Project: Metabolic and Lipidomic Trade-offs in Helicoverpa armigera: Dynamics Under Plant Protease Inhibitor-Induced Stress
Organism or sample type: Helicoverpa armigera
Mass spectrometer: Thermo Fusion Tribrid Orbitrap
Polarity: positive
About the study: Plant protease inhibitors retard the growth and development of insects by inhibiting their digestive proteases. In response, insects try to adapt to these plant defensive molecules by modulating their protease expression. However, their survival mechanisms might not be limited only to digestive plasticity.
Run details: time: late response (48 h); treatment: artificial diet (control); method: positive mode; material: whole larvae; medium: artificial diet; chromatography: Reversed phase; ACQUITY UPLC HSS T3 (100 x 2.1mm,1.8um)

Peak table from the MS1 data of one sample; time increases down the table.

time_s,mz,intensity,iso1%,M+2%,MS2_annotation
692,732.600,1.8e6,13,-,
693,729.590,8.6e7,47,12,C41H82N2O6P+
695,744.593,1.1e6,-,-,
697,744.554,2.0e8,45,10,
697,634.540,4.2e7,43,10,
697,770.569,6.4e6,52,-,C43H81NO8P+
698,772.585,4.6e7,48,12,C43H82NO8P [M+H]+
698,728.559,1.5e7,-,-,
698,766.535,7.3e6,44,11,
698,639.496,2.9e6,43,12,
698,730.565,1.4e6,32,-,
698,617.514,1.4e6,41,-,
700,490.425,1.8e7,32,5,C31H56NO3+
700,473.399,7.0e6,34,5,alpha-TOCHOPHERYL ACETATE; C31H52O3 [M+H]+
700,279.232,3.4e6,17,-,C18H31O2+
700,798.600,2.9e6,56,13,C45H85NO8P+
700,532.439,1.3e6,29,-,
702,568.566,9.9e7,38,8,C36H74NO3+
702,768.591,2.5e6,41,-,PC O-36:4; C44H82NO7P [M+H]+
702,719.607,2.0e6,43,12,C40H84N2O6P+
702,794.566,1.9e6,-,-,
704,749.617,6.9e6,49,12,
705,760.585,5.4e8,46,12,C42H82NO8P [M+H]+
705,782.568,1.8e7,45,-,C42H82NNaO8P+
705,734.569,1.2e7,46,13,
705,761.547,1.5e6,-,-,
705,537.535,1.5e6,40,-,
707,594.582,5.3e6,42,12,C38H76NO3+
707,760.626,2.5e6,-,-,
710,663.454,1.5e8,44,11,
710,680.480,1.2e8,46,10,
710,773.617,2.2e7,49,12,
710,685.435,2.9e6,45,11,
710,786.644,2.1e6,55,-,
710,702.544,2.1e6,46,-,C39H77NO7P+
710,429.372,1.2e6,39,-,C29H49O2+
710,576.535,1.2e6,-,-,
710,762.621,1.2e6,33,-,
712,753.588,4.2e6,46,10,C41H83N2NaO6P+
712,546.524,3.6e6,37,-,C36H68NO2+
712,582.545,1.4e6,51,-,
712,564.535,1.2e6,52,-,
714,731.606,1.9e8,47,11,SM 36:1;O2; C41H83N2O6P [M+H]+
716,584.525,1.2e6,40,-,DG 32:1; C35H66O5 [M+NH4]+
717,728.559,7.4e7,44,11,C41H79NO7P+
717,750.541,2.8e6,43,-,
717,743.606,2.6e6,54,-,SM 37:2;O2; C42H83N2O6P [M+H]+
717,704.559,1.8e6,45,-,C39H79NO7P+
719,786.656,1.4e6,51,-,
721,786.644,4.1e6,50,-,
722,786.601,7.3e8,47,13,C44H85NO8P+
722,610.540,4.1e7,42,8,
722,812.616,1.8e7,53,16,C46H87NO8P+
722,575.503,1.8e6,34,-,C37H68O5 [M+H-H2O]+
722,313.273,1.1e6,-,-,
724,636.556,7.9e7,41,10,DG 36:3; C39H70O5 [M+NH4]+
724,730.575,4.1e7,42,12,C41H81NO7P+
724,746.569,3.8e7,49,10,
724,584.561,2.8e6,36,-,
724,615.496,2.3e6,50,15,C37H68O5 [M+Na]+
724,786.546,1.9e6,43,-,
724,787.560,1.8e6,-,-,
724,601.519,1.8e6,38,-,
724,337.273,1.4e6,-,-,C21H37O3+
726,619.529,2.0e6,-,-,
726,752.557,1.8e6,46,-,
726,768.551,1.4e6,56,-,
727,600.520,1.1e6,-,-,
729,641.511,4.9e6,37,9,C39H70O5 [M+Na]+
729,590.550,4.2e6,59,11,
729,754.575,4.0e6,56,-,
729,810.588,2.0e6,23,-,
729,780.651,1.9e6,71,-,
731,566.550,2.0e7,37,-,C36H72NO3+
731,548.540,7.4e6,36,7,
731,763.632,2.3e6,54,-,
731,717.591,1.4e6,37,-,
734,734.626,6.0e6,26,7,
734,742.574,4.3e6,44,-,C42H81NO7P+
734,588.532,1.9e6,47,-,
734,816.613,1.8e6,48,20,
734,640.623,1.1e6,41,-,
736,775.632,1.8e7,48,13,
736,808.582,1.7e7,47,-,
738,774.601,2.4e7,48,13,
740,796.582,1.5e6,61,-,
740,624.556,1.5e6,37,10,DG 35:2; C38H70O5 [M+NH4]+
741,787.627,4.1e6,-,-,
741,788.633,3.5e6,24,5,
741,744.591,2.3e6,39,-,
741,876.570,1.8e6,-,-,
741,598.577,1.2e6,37,12,
743,745.622,1.4e7,46,12,SM 37:1;O2; C42H85N2O6P [M+H]+
743,565.566,2.8e6,36,8,
745,652.551,1.0e7,41,12,C39H74NO6+
745,591.496,5.0e6,38,7,
745,1160.003,3.7e6,80,31,
745,610.577,3.1e6,40,8,C38H76NO4+
745,293.247,2.9e6,18,-,C19H33O2+
745,604.566,1.8e6,54,12,C39H73NO3 [M+H]+
